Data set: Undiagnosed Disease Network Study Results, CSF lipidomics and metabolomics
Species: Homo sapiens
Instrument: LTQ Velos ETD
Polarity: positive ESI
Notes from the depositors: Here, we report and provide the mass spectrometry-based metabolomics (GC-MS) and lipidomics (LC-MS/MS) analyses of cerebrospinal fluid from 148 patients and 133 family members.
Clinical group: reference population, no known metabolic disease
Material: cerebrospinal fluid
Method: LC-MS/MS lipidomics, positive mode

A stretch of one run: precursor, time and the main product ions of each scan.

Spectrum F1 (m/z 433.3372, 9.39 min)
159.0862 10, 164.1014 100, 167.1121 3, 191.1124 62
192.0965 21, 223.1388 4, 373.3168 3, 375.2959 5
401.3115 8, 433.3383 2

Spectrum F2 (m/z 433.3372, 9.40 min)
163.1182 3, 164.1062 71, 191.1254 15, 223.1100 3
359.3304 3, 373.3081 14, 375.2903 3, 401.2891 100
401.9240 2

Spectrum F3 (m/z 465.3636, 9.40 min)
159.0863 8, 164.1015 100, 180.0965 7, 191.1126 40
192.0966 23, 193.1281 2, 223.1391 2, 374.3010 2
401.3119 20, 433.3388 4

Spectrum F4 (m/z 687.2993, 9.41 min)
198.9930 20, 239.0479 2, 331.0871 24, 387.1504 67
519.1121 13, 575.1750 77, 631.2376 100, 687.3002 23

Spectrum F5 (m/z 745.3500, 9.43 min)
414.2018 5, 415.1628 12, 595.4470 6, 615.3906 7
657.3473 5, 660.1588 16, 670.5908 6, 671.4944 15
682.3170 5, 683.6286 6, 684.6483 7, 685.5736 16
687.5582 11, 699.6530 5, 701.2607 8, 706.8118 6
709.1782 8, 713.4774 6, 715.3056 5, 726.6677 13
727.5911 100, 728.5820 51

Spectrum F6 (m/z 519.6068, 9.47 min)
201.0464 100, 202.0335 4, 362.3633 5, 376.6694 4
379.3034 2, 389.2682 3, 429.3167 5, 434.2371 2
440.1653 3, 441.0700 19, 443.1166 3, 445.1406 9
459.2174 7, 461.3275 32, 475.4047 2, 481.4384 2
487.3633 8, 501.3626 14, 502.3108 7, 511.1183 3
513.1648 3, 513.8837 5

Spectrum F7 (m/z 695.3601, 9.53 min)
184.0176 100, 185.0895 9, 365.0991 3, 457.1504 3
495.3748 3, 507.4067 3, 565.3287 5, 567.1104 3
577.2750 2, 619.5186 3, 621.3273 8, 627.0176 3
635.3096 11, 637.3405 14, 649.1787 4, 651.2515 6
659.4389 4, 662.7391 3, 665.3538 3, 676.6811 3
677.4251 14, 678.4224 5

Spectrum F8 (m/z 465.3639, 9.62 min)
109.1016 3, 123.1172 3, 140.1614 2, 141.9003 2
143.0820 3, 145.0724 7, 159.0860 9, 164.1015 100
180.0952 5, 191.1124 40, 192.0967 21, 223.1354 3
295.1950 15, 313.2058 7, 348.1539 3, 377.1277 3
385.9483 2, 396.8549 3, 401.3121 19, 405.2476 2
428.8228 2, 436.4900 2

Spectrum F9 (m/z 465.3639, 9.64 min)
401.4627 6, 405.1979 7, 407.3571 3, 419.3490 2
429.3389 5, 433.3706 100, 447.3373 18

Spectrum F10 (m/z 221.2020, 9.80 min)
93.1045 4, 95.0848 5, 109.1408 6, 121.0951 5
123.1490 4, 133.0879 6, 137.0818 18, 147.1549 4
159.1495 5, 161.1635 14, 162.0123 6, 164.1054 7
165.1970 12, 175.2005 29, 177.1758 12, 179.1879 9
193.2107 18, 203.1118 100, 204.1613 15

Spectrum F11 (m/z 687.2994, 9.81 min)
198.9932 19, 239.0482 2, 331.0877 23, 387.1509 66
519.1129 14, 575.1758 77, 631.2385 100, 632.2484 2
687.3017 24

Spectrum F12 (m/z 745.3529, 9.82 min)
97.8555 6, 133.0862 15, 160.0242 5, 196.8493 5
259.9117 5, 296.3025 5, 331.0915 7, 379.8448 5
387.1498 24, 470.4072 4, 498.7714 6, 569.5867 5
575.1777 34, 631.2371 100, 632.2419 10, 673.5817 5
684.9452 5, 687.3001 78, 688.2989 8

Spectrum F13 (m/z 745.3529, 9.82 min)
687.3420 100, 727.6344 14, 728.6371 14

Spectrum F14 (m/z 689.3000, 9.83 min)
198.9931 4, 200.9899 16, 239.0476 2, 331.0874 3
332.0909 3, 333.0848 19, 387.1509 6, 388.1541 9
389.1481 56, 520.1164 2, 521.1100 13, 575.1764 3
576.1785 11, 577.1727 73, 632.2413 12, 633.2358 100
689.2999 24

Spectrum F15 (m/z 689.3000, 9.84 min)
389.1850 3, 576.2280 2, 577.1939 6, 631.6512 12
632.6064 90, 633.2542 100, 633.9608 2

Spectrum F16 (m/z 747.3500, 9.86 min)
687.3491 23, 688.3401 56, 689.3079 100, 729.6511 3
739.1282 3

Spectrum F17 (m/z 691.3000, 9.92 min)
578.2783 4, 633.7299 33, 634.3491 100, 635.1453 32

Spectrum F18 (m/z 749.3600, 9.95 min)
689.3042 54, 690.3628 100, 691.4104 16, 731.1819 3
739.8586 3

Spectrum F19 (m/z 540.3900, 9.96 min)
104.1072 41, 105.1104 14, 184.0740 100, 185.0776 40
186.0782 29, 522.3850 13, 540.3956 27

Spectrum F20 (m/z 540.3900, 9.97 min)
184.0475 24, 185.0710 8, 186.0637 4, 520.4791 5
521.4326 55, 522.4028 100, 523.4003 3

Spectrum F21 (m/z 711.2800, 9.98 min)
709.8552 1, 709.9094 1, 709.9686 1, 710.0234 1
710.0815 1, 710.2853 92, 710.5402 1, 710.5968 1
710.9689 1, 711.0286 1, 711.2809 100, 711.4866 1
711.5419 1, 711.6005 1, 711.6568 1, 711.7146 1

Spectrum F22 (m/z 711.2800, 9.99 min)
561.3871 1, 711.2878 100

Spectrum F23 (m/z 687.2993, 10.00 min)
198.9929 17, 239.0477 2, 331.0872 22, 387.1504 63
519.1120 14, 575.1748 74, 631.2375 100, 687.3008 24

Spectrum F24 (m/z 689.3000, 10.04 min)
198.9931 8, 200.9899 15, 239.0479 2, 331.0872 6
332.0906 5, 333.0847 19, 387.1506 12, 388.1538 17
389.1476 54, 520.1157 3, 521.1097 13, 575.1758 6
576.1785 25, 577.1727 73, 631.2360 4, 632.2412 32
633.2358 100, 689.2996 25

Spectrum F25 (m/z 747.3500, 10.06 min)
337.3314 3, 341.2521 3, 357.0599 3, 440.3019 5
463.2507 4, 559.5211 3, 627.4959 5, 659.4565 5
662.3713 6, 670.4601 3, 673.4256 4, 684.7408 3
686.6717 3, 687.3219 11, 688.4227 49, 689.3251 100
690.3116 3, 717.3781 5, 728.2192 3, 729.5140 24
730.6181 4, 739.0290 14

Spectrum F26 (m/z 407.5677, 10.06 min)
107.0928 100

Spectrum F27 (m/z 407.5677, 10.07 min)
88.1224 13, 107.0912 100, 347.1700 4, 388.6972 5
390.2385 2

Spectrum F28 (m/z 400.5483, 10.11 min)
100.0617 100, 128.8386 10, 189.0236 10, 199.0731 16
213.0568 14, 214.0598 15, 294.2523 11, 311.2947 31
356.0706 11, 371.4114 11, 393.0297 11, 397.0883 18

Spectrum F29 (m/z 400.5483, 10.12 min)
100.1148 13, 199.1288 14, 213.1066 8, 256.1818 10
269.1872 11, 299.2426 28, 300.1858 77, 301.1663 10
311.2655 12, 313.2442 8, 327.2252 13, 337.1412 9
340.2000 8, 341.1726 27, 342.1831 10, 343.2171 9
345.2372 12, 362.4104 20, 365.2558 15, 371.3001 11
382.2794 56, 383.2079 100

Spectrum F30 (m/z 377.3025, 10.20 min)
87.0803 18, 92.0749 63, 102.0669 22, 116.1566 4
132.0617 100, 135.0656 22, 153.1719 4, 191.0357 5
195.1870 6, 235.1346 5, 237.2093 4, 245.2775 9
247.2677 6, 261.2509 5, 289.2122 7, 307.1404 3
317.1307 7, 319.2248 6, 333.3415 3, 335.2994 4
359.2831 43, 360.3302 27

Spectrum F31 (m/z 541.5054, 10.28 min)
186.2373 100, 412.2767 37, 523.6442 4, 524.4810 26

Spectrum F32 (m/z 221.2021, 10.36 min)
113.1212 8, 121.0325 4, 123.1328 9, 125.1510 11
135.0032 5, 137.1365 7, 149.1242 4, 151.1304 11
159.1288 7, 161.1977 18, 163.1858 21, 165.2071 19
175.2253 14, 177.0644 5, 179.1338 23, 193.1924 16
203.1751 100, 204.1600 10

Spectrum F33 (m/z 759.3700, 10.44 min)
123.0424 4, 145.8094 3, 184.0733 9, 195.1009 3
219.1756 5, 358.1598 3, 380.4691 3, 387.1497 10
401.2101 10, 561.1564 4, 579.2039 4, 589.1812 5
617.2224 5, 635.2686 4, 635.6094 2, 639.2976 3
645.2520 50, 689.8339 3, 701.3140 100, 702.3187 8
727.3424 5, 759.3618 24

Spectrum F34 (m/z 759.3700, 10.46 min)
683.5255 2, 691.4279 3, 699.4528 5, 701.3231 100
702.3267 4, 703.4478 4, 720.7774 2, 726.3243 6
727.4563 4, 741.6233 3, 742.5660 2

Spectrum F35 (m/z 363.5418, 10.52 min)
90.1265 100, 104.8489 31, 117.9809 24, 123.9398 26
136.0576 27, 149.0235 54, 165.8594 32, 169.8027 28
242.9035 31

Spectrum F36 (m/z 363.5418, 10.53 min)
99.1151 39, 133.1408 30, 149.0708 20, 195.1515 58
221.2276 19, 247.1385 100, 249.1202 23, 251.2333 19
275.1590 46, 287.2148 21, 289.2429 29, 301.2134 48
303.3333 58, 304.1870 27, 305.1929 90, 306.2464 19
307.1868 28, 319.1275 31, 321.2059 36, 327.1768 37
344.8224 53, 347.2010 94

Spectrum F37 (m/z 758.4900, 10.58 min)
120.9665 18, 254.2491 5, 269.0616 4, 295.1097 6
301.1038 6, 357.1667 36, 358.1693 17, 374.2082 41
385.2754 21, 407.2571 34, 425.1929 7, 426.1964 3
457.2185 51, 458.2223 26, 505.2342 59, 669.2809 18
670.2832 19, 699.9189 9, 701.3058 13, 702.3072 14
725.3419 80, 726.3452 100

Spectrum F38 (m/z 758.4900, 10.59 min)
374.2195 22, 407.2403 2, 457.2394 11, 458.2910 8
505.2405 90, 669.4371 3, 670.3555 3, 698.7997 7
699.9905 11, 701.3076 28, 702.3631 33, 703.4666 3
725.3941 69, 726.3952 100, 727.3445 10, 739.5114 2
740.4535 6, 741.4961 4

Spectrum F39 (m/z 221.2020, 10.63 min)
113.1486 1, 121.0867 1, 123.0909 2, 125.1508 1
135.0826 1, 137.1150 1, 143.0888 1, 150.0208 1
150.9965 1, 159.1539 1, 161.1368 4, 163.0887 6
165.1488 1, 175.1859 7, 177.1907 3, 179.1175 4
185.2267 1, 193.2023 4, 203.2100 25, 204.1580 4
221.2053 100

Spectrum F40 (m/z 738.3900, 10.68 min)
302.1103 12, 386.1604 7, 520.3767 41, 548.2902 100
549.2119 17, 607.4149 9, 608.5473 10, 634.7263 10
677.7378 16, 678.7286 34, 679.6982 18, 680.4766 12
682.3689 7, 700.0533 24, 701.6296 7, 702.8340 11
703.6875 14, 706.6734 8, 719.6732 11, 720.6029 54
721.4753 36, 729.9637 9

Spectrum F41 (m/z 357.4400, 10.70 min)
113.1336 10, 123.1501 8, 137.1035 10, 146.1199 11
197.0630 8, 209.1302 20, 211.1237 20, 225.1453 31
265.0901 13, 269.1624 19, 283.2858 10, 285.3077 12
295.2428 16, 297.1432 40, 299.1779 16, 301.3466 12
312.9622 12, 315.2567 9, 321.1233 15, 325.2947 20
338.2951 10, 339.1894 100

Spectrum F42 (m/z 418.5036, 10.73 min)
357.4419 11, 375.4507 3, 376.4572 100, 377.4605 24

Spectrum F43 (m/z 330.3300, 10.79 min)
310.7211 2, 311.3694 11, 312.3532 100, 313.3226 98

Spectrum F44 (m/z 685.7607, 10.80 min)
354.2694 3, 366.2689 100, 367.2724 7, 685.7603 94

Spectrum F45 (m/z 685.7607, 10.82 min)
358.2310 10, 359.2127 4, 366.2620 100, 367.3141 29
383.2617 4, 385.3605 4, 430.1082 4, 431.0973 4
453.3298 12, 555.3421 7, 570.4346 4, 594.8404 9
595.6342 41, 597.2443 5, 600.4436 3, 601.2980 5
625.5638 10, 627.4207 9, 628.5337 4, 653.5383 7
667.5633 21, 668.5004 16

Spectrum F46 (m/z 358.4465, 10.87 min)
130.1230 100, 130.9303 9, 131.1586 8, 132.1019 10
269.2488 32, 307.7556 9

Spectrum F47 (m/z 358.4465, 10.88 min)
130.1674 12, 213.1067 5, 221.2758 4, 223.1606 4
227.1440 6, 241.1136 5, 255.1086 7, 267.1982 4
267.9507 4, 269.3014 8, 271.1885 13, 281.1288 7
295.1827 7, 298.2419 8, 299.1631 8, 300.1670 6
301.0280 4, 313.3099 6, 323.1820 11, 340.2838 29
341.1786 100, 342.1169 3

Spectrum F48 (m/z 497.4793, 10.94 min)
368.3094 100, 479.1983 5, 480.4507 60

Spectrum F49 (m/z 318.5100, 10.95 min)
95.1100 93, 97.0767 30, 115.0311 18, 124.9866 13
126.1698 14, 149.1978 15, 155.1941 14, 157.1672 73
165.1105 13, 182.8088 12, 211.0572 15, 222.7759 13
255.3090 20, 260.2070 12, 267.2949 17, 272.2134 12
274.0228 10, 283.2124 17, 290.2744 18, 300.1277 61
301.1366 100, 301.8030 21

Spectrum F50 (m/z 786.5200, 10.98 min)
311.3356 18, 485.0746 13, 486.2426 17, 502.1303 26
568.3556 17, 598.4858 12, 629.5816 13, 636.6234 39
701.3839 45, 709.6224 23, 726.3944 47, 727.5007 15
728.4800 100, 732.8408 15, 741.1409 14, 742.3264 12
744.5872 13, 748.2220 20, 751.5397 12, 760.9515 23
768.6074 53, 769.5834 65

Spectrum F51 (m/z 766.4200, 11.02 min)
482.2912 2, 494.9838 2, 521.3720 3, 548.2867 3
681.3906 6, 682.0907 3, 703.5913 2, 705.6162 4
706.5005 10, 707.5662 6, 708.4852 7, 722.4009 3
727.7205 6, 730.2038 3, 731.3801 2, 734.2879 2
736.6308 2, 747.3472 3, 748.4780 11, 749.5820 43
757.8702 3, 766.4273 100

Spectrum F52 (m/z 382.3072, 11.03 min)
144.0773 100, 323.2267 90, 324.2309 3, 341.2374 23

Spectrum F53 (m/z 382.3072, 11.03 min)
144.0534 46, 323.2617 100, 324.2474 4, 341.2061 8
364.2686 3, 365.2237 2

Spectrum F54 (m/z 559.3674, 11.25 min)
255.1463 8, 257.1740 11, 258.1760 10, 371.3353 9
385.2900 10, 427.2781 19, 429.3154 15, 455.3237 19
471.3531 10, 485.3294 12, 499.1264 34, 501.1539 24
503.2488 26, 515.2931 18, 523.4724 13, 524.4523 8
527.4756 14, 529.3395 10, 540.7883 52, 541.4640 100
542.4146 40, 550.2559 15

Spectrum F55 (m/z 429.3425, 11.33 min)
317.1128 100, 411.3532 33

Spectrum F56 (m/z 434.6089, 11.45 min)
116.1012 2, 133.1281 3, 134.1342 100

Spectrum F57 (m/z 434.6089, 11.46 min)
133.1496 3, 134.1148 100, 135.0483 4, 415.8159 6
416.6556 90

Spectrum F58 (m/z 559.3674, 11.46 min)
98.9670 2, 115.0422 2, 133.0863 5, 143.9537 2
179.1081 2, 181.0851 5, 197.1147 2, 213.0520 3
239.1297 2, 255.1209 3, 269.1366 2, 313.1626 3
329.1555 2, 447.1535 6, 447.2135 4, 503.2149 100
543.9883 2

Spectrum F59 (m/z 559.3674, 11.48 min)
255.1103 6, 283.2317 6, 367.1968 6, 387.1612 6
427.2851 9, 429.2886 10, 443.1381 6, 447.3493 6
459.3748 5, 471.3575 6, 485.2611 8, 499.3044 21
500.2587 5, 501.4010 17, 503.2750 100, 504.4177 7
517.3607 6, 523.5466 9, 540.5813 8, 541.4637 50
542.4451 27, 550.6993 10

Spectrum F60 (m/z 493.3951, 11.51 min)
159.0862 8, 164.1014 100, 180.0963 7, 191.1125 41
192.0965 20, 193.1275 2, 223.1387 2, 323.2267 6
429.3429 18, 461.3701 3
